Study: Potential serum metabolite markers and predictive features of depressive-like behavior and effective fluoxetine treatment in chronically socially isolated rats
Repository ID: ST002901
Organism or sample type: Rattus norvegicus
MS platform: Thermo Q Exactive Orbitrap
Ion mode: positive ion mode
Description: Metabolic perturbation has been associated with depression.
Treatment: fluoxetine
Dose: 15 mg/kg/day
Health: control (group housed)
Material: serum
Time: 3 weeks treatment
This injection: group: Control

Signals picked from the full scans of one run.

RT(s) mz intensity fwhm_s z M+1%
317 395.144 5.4e4 20 - -
317 81.047 4.6e4 43 - -
317 182.081 4.2e4 33 - -
317 252.107 3.5e4 36 - -
317 123.080 3.3e4 76 - -
317 154.045 2.8e4 86 - -
317 85.010 2.7e4 59 - -
317 149.042 2.6e4 20 - -
317 880.587 2.0e4 33 - -
321 399.126 1.3e5 16 - -
321 234.206 1.2e5 17 - -
321 156.065 7.2e4 20 - -
321 453.204 3.7e4 17 - -
321 318.227 3.1e4 20 - -
321 132.011 2.7e4 20 - -
324 183.068 7.2e5 13 - -
324 158.117 3.9e5 13 1 8
324 512.467 1.7e5 17 1 42
324 196.169 1.6e5 20 - -
324 165.058 4.9e4 17 - -
324 172.042 4.9e4 30 - -
324 538.482 4.1e4 13 - -
324 296.043 4.1e4 17 - -
324 185.064 4.0e4 13 - -
324 178.050 3.2e4 13 - -
324 230.012 3.0e4 16 - -
324 188.092 2.4e4 53 - -
324 138.055 1.9e4 26 - -
324 68.050 1.9e4 33 - -
327 281.106 4.5e5 23 1 12
327 329.127 3.5e5 30 1 12
327 254.111 1.3e5 23 - -
327 267.058 1.2e5 20 - -
327 510.451 1.2e5 13 - -
327 160.133 9.0e4 13 - -
327 378.321 7.9e4 13 - -
327 142.123 6.7e4 23 - -
327 191.045 5.7e4 20 - -
327 582.290 4.3e4 17 - -
327 550.392 4.0e4 20 - -
327 207.113 3.4e4 33 - -
327 185.056 3.1e4 23 - -
327 268.970 2.8e4 13 - -
327 223.144 2.7e4 23 - -
327 204.086 2.3e4 46 - -
331 113.034 1.2e6 17 1 5
331 245.076 5.9e5 17 1 11
331 173.092 2.4e5 23 1 7
331 128.070 2.1e5 26 - -
331 489.146 1.6e5 17 - -
331 127.086 1.5e5 20 - -
331 503.128 8.4e4 17 - -
331 484.436 4.7e4 13 - -
331 293.112 3.5e4 13 - -
331 215.139 2.9e4 17 - -
334 232.129 1.4e6 23 1 10
334 215.102 5.8e5 20 1 10
334 180.065 3.4e5 17 - -
334 225.006 2.7e5 23 - -
334 145.049 2.3e5 23 - -
334 242.032 2.1e5 23 - -
334 278.232 8.4e4 16 - -
334 394.170 6.6e4 17 - -
334 262.103 3.9e4 13 - -
334 154.061 3.9e4 13 - -
334 486.101 3.6e4 13 - -
334 259.059 3.2e4 13 - -
334 258.206 2.6e4 23 - -
334 165.091 2.0e4 26 - -
337 104.107 1.6e6 13 - -
337 162.055 1.1e6 16 1 10
337 448.341 9.5e5 16 1 25
337 585.270 3.8e5 16 1 45
337 200.164 2.7e5 40 - -
337 170.117 2.5e5 53 1 12
337 208.064 2.1e5 26 1 8
337 126.022 2.0e5 16 - -
337 195.122 1.9e5 159 - -
337 456.404 1.4e5 16 - -
337 182.048 1.3e5 16 - -
337 202.053 8.6e4 20 - -
337 222.185 8.4e4 13 - -
337 240.195 7.8e4 13 - -
337 766.310 7.7e4 13 - -
337 294.127 5.8e4 16 - -
337 127.123 5.6e4 23 - -
337 204.030 5.4e4 13 - -
337 199.075 4.9e4 13 - -
337 479.220 4.5e4 23 - -
337 226.180 4.4e4 37 - -
337 184.037 3.9e4 16 - -
337 297.137 3.8e4 23 - -
337 263.993 3.7e4 20 - -
337 197.092 3.1e4 30 - -
337 105.953 3.0e4 100 - -
337 159.124 3.0e4 53 - -
337 186.112 2.8e4 30 - -
337 230.046 2.8e4 23 - -
337 112.075 2.3e4 43 - -
337 186.076 2.0e4 26 - -
337 436.178 2.0e4 13 - -
341 60.045 6.1e5 69 - -
341 454.388 1.9e5 13 - -
341 67.042 1.7e5 40 - -
341 111.092 9.0e4 20 - -
341 250.038 8.6e4 20 - -
341 450.358 6.1e4 20 - -
341 263.087 4.5e4 23 - -
341 152.107 3.5e4 122 - -
341 175.071 2.6e4 20 - -
341 126.055 2.3e4 26 - -
341 119.060 2.3e4 27 - -
344 233.113 4.9e5 23 1 10
344 123.091 3.3e5 20 - -
344 163.086 2.8e5 13 - -
344 452.372 1.9e5 13 1 26
344 177.138 1.6e5 13 - -
344 146.060 1.0e5 17 - -
344 379.168 7.9e4 13 - -
344 85.027 4.9e4 13 - -
344 280.048 3.8e4 17 - -
344 97.040 2.2e4 23 - -
347 533.325 3.0e5 20 1 32
347 480.277 7.3e4 20 - -
347 498.287 4.6e4 17 - -
347 253.154 4.5e4 20 - -
347 809.443 4.4e4 13 - -
347 263.102 2.8e4 13 - -
347 139.112 2.7e4 30 - -
347 484.224 2.5e4 14 - -
347 124.059 2.2e4 27 - -
350 210.076 1.5e6 20 1 10
350 191.077 1.5e6 14 - -
350 338.165 1.3e6 17 1 7
350 88.039 7.7e5 109 1 5
350 213.059 6.3e5 14 - -
350 414.357 4.6e5 14 1 27
350 310.128 3.2e5 20 - -
350 208.097 2.5e5 20 - -
350 148.071 1.7e5 10 - -
350 162.091 1.2e5 20 - -
350 131.045 9.9e4 17 - -
350 144.081 9.2e4 23 - -
350 412.341 9.2e4 14 - -
350 337.162 8.8e4 17 - -
350 292.117 5.5e4 17 - -
350 103.054 4.5e4 17 - -
350 61.041 3.9e4 53 - -
350 82.033 3.5e4 14 - -
350 843.427 3.4e4 14 - -
350 226.164 2.9e4 27 - -
350 89.071 2.3e4 80 - -
354 398.326 1.7e6 13 1 23
354 120.081 8.5e5 27 - -
354 127.050 5.2e5 17 - -
354 350.120 4.5e5 17 1 11
354 422.325 2.5e5 13 1 23
354 135.091 7.3e4 17 - -
354 170.081 5.1e4 27 - -
354 384.310 4.9e4 13 - -
354 360.147 4.9e4 17 - -
354 196.133 3.9e4 14 - -
354 132.081 3.6e4 20 - -
354 201.168 2.9e4 30 - -
354 175.131 2.2e4 27 - -
354 191.102 1.9e4 20 - -
357 102.128 5.1e5 23 - -
357 386.325 4.9e5 17 - -
357 396.310 4.9e5 17 1 20
357 147.091 3.0e5 17 - -
357 394.294 1.7e5 20 1 24
357 531.309 1.4e5 13 - -
357 514.282 1.2e5 13 - -
357 63.274 1.1e5 13 - -
357 181.079 1.1e5 13 - -
361 370.294 1.6e6 17 1 26
361 116.070 6.5e5 37 - -
361 139.050 4.5e5 17 - -
361 108.068 3.7e5 208 1 7
361 163.050 3.0e5 17 - -
361 140.034 2.2e5 17 - -
361 67.042 2.2e5 20 - -
361 185.071 2.1e5 17 - -
361 118.122 1.8e5 30 - -
361 154.122 1.8e5 13 - -
361 184.060 1.5e5 27 - -
361 146.117 1.3e5 17 - -
361 170.096 7.4e4 79 - -
361 168.138 4.1e4 50 - -
361 171.076 3.5e4 13 - -
361 222.149 2.3e4 50 - -
364 219.097 1.2e6 20 1 11
364 368.279 7.4e5 13 1 23
364 90.055 5.6e5 183 - -
364 113.107 5.3e5 10 - -
364 84.081 3.4e5 70 1 8
364 308.221 3.2e5 13 - -
364 492.185 2.8e5 13 - -
364 130.050 2.6e5 23 - -
364 294.140 2.0e5 20 - -
